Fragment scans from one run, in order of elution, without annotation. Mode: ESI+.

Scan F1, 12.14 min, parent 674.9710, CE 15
strong (>30%): 357.1516 373.1218 389.0917 503.3696 463.2820 441.1183 580.4478 447.2954 392.1156 255.2334 264.2736 497.2720 627.8476 542.3918 503.2960 336.0412 553.7143 668.0562 281.9049 446.8674 313.1030 339.2914

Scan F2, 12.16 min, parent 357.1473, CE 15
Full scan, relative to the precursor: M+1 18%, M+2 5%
strong (>30%): 357.1432 234.8729 283.1760 325.6548 131.0705 189.8997 355.1593 317.3388
medium (5-30%): 340.8759 300.1418 319.2165 295.1540 101.9432 210.1162 284.9315 320.2188 183.0902 227.8343 267.9391 297.8409 332.9135 162.1724

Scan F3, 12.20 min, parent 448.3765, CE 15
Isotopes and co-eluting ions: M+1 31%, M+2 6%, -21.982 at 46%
strong (>30%): 149.0252 448.3821 415.3155 242.0647
medium (5-30%): 151.1040 357.1532 184.1148 315.1405 349.1634 369.2986 409.3286 122.0316 354.0393 371.2712 410.0543 432.3166 170.0671 262.1384 342.0141 351.9516 426.4258 209.1354

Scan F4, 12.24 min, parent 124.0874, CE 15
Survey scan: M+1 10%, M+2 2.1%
strong (>30%): 119.0110 102.9309 101.1361 124.0900 114.9751 113.8818 116.9860 107.0308 112.8546 103.9110 115.8905 110.9790 119.9933

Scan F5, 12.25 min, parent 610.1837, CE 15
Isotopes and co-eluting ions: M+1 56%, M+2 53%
strong (>30%): 266.9987 355.0705 356.0704 221.0847 400.9841 281.0523
medium (5-30%): 282.0512 222.0862 147.0652 267.9994 401.9833 402.9807 283.0479 326.9644 149.0458 357.0615 357.0728 223.0832 610.1791
weak (<5%): 250.9715 371.1028 415.0390

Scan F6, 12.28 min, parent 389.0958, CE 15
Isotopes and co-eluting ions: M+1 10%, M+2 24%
strong (>30%): 149.0270 184.8913 168.0679
medium (5-30%): 185.8889 333.2001 155.0307 210.1021 288.1643 325.1391 269.2043 269.2430 227.9172 332.1597 314.9356 299.3245 321.1523 325.8141 327.9788 305.1519 326.1980 120.9663 170.1138

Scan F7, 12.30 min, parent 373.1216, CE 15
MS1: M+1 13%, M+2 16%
strong (>30%): 238.7455 256.8911 172.8612 250.9715 121.9257 254.1913 103.8554 111.9102 289.2885 325.1400 359.3383 163.9688 340.1618 343.2957 208.0574 184.9193 211.7952 247.1319 193.7801 189.1112 206.1149 288.9794

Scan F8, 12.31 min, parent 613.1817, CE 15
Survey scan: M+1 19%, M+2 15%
strong (>30%): 357.0680 268.9963 355.0697 266.9990 221.0850 223.0823 147.0663 613.1868
medium (5-30%): 282.0500 356.0663 402.9879 358.0705 281.0538 283.0548 149.0461 400.9876 401.9868 283.0480 268.0005 378.9757 356.0757 417.0316

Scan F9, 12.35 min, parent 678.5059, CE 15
strong (>30%): 618.5101 490.4735 233.1763 177.1144 339.2862 661.4348 328.9572 395.8029 651.3910 247.1320 451.2334 413.4249 600.4869 596.0569 341.2409 582.2454 437.2029 607.3966 191.9271 588.4473 664.4512 134.0934

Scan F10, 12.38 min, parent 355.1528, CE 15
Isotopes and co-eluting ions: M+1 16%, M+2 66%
strong (>30%): 355.1538
medium (5-30%): 248.2524 142.9390 187.1356 329.3369 223.0166 162.0029 103.0761 199.2132 250.7451 343.2888 252.9620 264.2764
weak (<5%): 174.1008 179.2184 267.0027 215.8752 297.1826 326.2869 183.8311 248.7666 247.7611

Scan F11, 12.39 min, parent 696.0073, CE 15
strong (>30%): 311.2954 696.0101 679.4473 358.1547 576.8572
medium (5-30%): 488.3342 673.0573 121.1021 399.9124 357.1479 356.1591 362.0883 507.4066 553.3957 624.3801 268.8529 398.3909 623.3613 654.2388 487.3184 567.3204 651.2816

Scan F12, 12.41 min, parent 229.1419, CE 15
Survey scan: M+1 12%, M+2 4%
strong (>30%): 174.1240 213.1075 175.0968 184.1118 133.0914 159.1038 187.1282 214.0487 172.0875 173.0948 111.0404 158.0981 119.0587 215.0945 124.0773 161.0806 201.0466 144.0751 175.1334 172.1140 132.0809
medium (5-30%): 149.0743

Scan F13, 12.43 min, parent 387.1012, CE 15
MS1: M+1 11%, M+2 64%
strong (>30%): 326.0897 180.8378 313.9273 257.8764 329.1598 369.1328 239.7607 217.2741 290.0877 339.7628 185.2222 294.7745 256.0937 370.8039 164.9228 250.2615 314.3031 316.2129 120.0676 127.8963 164.8690 174.8145

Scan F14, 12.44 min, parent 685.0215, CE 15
strong (>30%): 429.0843 355.1513 341.0147 281.0478 147.0679 342.0213 356.1596 495.4084 221.0854 430.0833 389.1731 357.9037 371.1113 149.0468 646.1524 356.1508 170.0851 507.3485
medium (5-30%): 325.0658 491.2661 645.2934 355.1679

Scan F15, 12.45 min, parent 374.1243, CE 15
strong (>30%): 123.0828 302.1844 214.0278 266.9974 206.1295 127.1102 162.1276 292.1984 371.9875 127.0606 192.1017 202.1689 274.3408 255.0781

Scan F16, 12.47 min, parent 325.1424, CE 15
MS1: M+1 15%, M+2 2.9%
strong (>30%): 215.1500 221.0726 197.1159 212.0740 268.2629 184.8886 211.1333 142.9402 147.0812 205.0593
medium (5-30%): 182.0936 238.0909 186.2249 186.8906

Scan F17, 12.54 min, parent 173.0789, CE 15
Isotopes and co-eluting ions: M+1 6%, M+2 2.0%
strong (>30%): 128.0699 109.0754 157.0913 171.0947 157.0451 160.1013 134.0943 148.0866 157.0777 130.0642 135.0919 147.0904 105.0439 142.0781 162.0994 145.0894 148.0772 130.0575 158.0969

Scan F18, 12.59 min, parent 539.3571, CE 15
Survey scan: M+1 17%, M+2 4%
strong (>30%): 371.1276 152.0388 147.0825 284.0575 339.2448 514.2230 292.2375 200.8658 357.1441 184.8906
medium (5-30%): 227.1976 507.1162 132.0632 510.4436 337.0971 457.8263 198.8683 221.0824 268.8462 355.1487 416.3070 464.2854

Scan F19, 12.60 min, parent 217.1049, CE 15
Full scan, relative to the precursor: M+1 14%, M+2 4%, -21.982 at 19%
strong (>30%): 173.1081 175.0924 189.0915 201.1379 120.0848 175.1261 172.0878 130.0675 173.0557 161.0828 146.0981 163.0953 176.1138 119.1445 117.0586 137.1084 148.0945 160.0879 158.0694 106.0531 156.0581 162.1006

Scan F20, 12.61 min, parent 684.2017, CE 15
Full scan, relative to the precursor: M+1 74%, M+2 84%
strong (>30%): 341.0174 429.0885 355.0685 266.9982 207.0326 342.0204
medium (5-30%): 684.2053 281.0475 430.0930 356.0713 343.0143 147.0668 221.0839 281.0536 324.9875 430.0841 225.0439 431.0829 311.2007 282.0517 209.0302 357.0723

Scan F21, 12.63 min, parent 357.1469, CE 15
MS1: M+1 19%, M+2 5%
strong (>30%): 357.1475 279.9317
medium (5-30%): 244.9847 333.3492 248.9470 319.6687 336.2037 345.2511 296.3297 244.8069 180.1977 325.0333 177.0896 236.7667 115.9229 139.0644 128.8563 342.1913 173.0701 288.1924 304.2296 208.9126

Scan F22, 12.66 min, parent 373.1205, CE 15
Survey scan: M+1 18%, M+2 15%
strong (>30%): 269.0009 355.0676 267.0013 307.7392 250.9706 303.1593 260.1097 196.8757 341.0119 356.0714 251.9619 178.9674 268.0045 245.1259 250.9838 283.0473 255.2328 362.1598 248.9905 287.0025
medium (5-30%): 301.0558 285.0122

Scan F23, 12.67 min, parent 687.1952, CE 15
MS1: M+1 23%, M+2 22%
strong (>30%): 343.0163 281.0523 355.0706 341.0184 342.0191 431.0882 356.0725 221.0859 147.0658 344.0123 429.0892
medium (5-30%): 207.0311 357.1465 283.0475 357.0681 325.9865 266.9990 356.0652 281.0466 430.0898 282.0502 345.3233

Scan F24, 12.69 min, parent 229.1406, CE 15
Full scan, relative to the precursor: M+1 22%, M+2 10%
strong (>30%): 162.1006 131.0613 188.1162 213.1032 174.1276 185.1165 214.1157 215.0538 132.0843 178.0817 188.1400 165.0682 160.1019 174.0888 190.1208 186.0683 173.1075 202.0961 191.1165 148.0914 132.0788 171.1022

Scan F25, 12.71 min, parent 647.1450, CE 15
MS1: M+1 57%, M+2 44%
strong (>30%): 647.1495 647.1377 487.2853 479.6903 613.1793 440.9358 519.2128 317.2663 137.1060 424.1766 522.3217 587.0084 617.0763 134.8710 590.9310 315.7369 144.8710 226.9515 505.3853 407.4084 411.0464 577.9988

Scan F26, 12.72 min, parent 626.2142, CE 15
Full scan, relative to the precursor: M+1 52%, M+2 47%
strong (>30%): 281.0514 355.0705 266.9987 207.0324 282.0546 341.0172
medium (5-30%): 356.0677 357.0741 268.9967 254.0509 429.0860 297.0795 391.3584 223.0635 356.0752 233.7521 619.0740 371.1031 225.0608 203.0286 502.9095 342.0287

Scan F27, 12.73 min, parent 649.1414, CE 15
strong (>30%): 111.0452 477.3598 332.1623 510.3202 396.3933 448.4226 173.1333 373.1206 429.0814 513.3962 537.0174 150.0150 471.3382 399.3356 505.4342 131.0856 472.3470 219.1173 620.2570 221.0889 323.1624 282.2747

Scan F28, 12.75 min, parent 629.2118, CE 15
strong (>30%): 357.1483 223.0634 270.9717 602.6658 490.1917 191.0270 267.0184 429.1333 467.4142 338.8328 604.5551
medium (5-30%): 132.1010 357.1411 507.2783 250.2821 581.3663 158.9692 389.1145 493.1142 365.0521 430.0958 558.0527

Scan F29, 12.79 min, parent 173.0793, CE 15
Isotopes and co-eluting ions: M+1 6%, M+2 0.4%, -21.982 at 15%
strong (>30%): 146.0828 149.0671 136.0971 158.0993 159.0422 133.0819 117.0569 145.0868 157.0887 146.0708 161.0944 106.0657 144.0810 158.0875 116.0521 145.0628 160.1112 133.0756

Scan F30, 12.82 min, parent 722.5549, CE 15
strong (>30%): 685.4415 485.1161 649.2339 682.9562 140.0700 132.9873 316.7657 242.9252 329.2306 327.1879 387.1365 389.0938 357.1408 545.5930
medium (5-30%): 173.0786 676.8994 401.1731 657.3111 312.8438 215.1243 442.7867 553.0206

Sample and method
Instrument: Waters SYNAPT G2-S
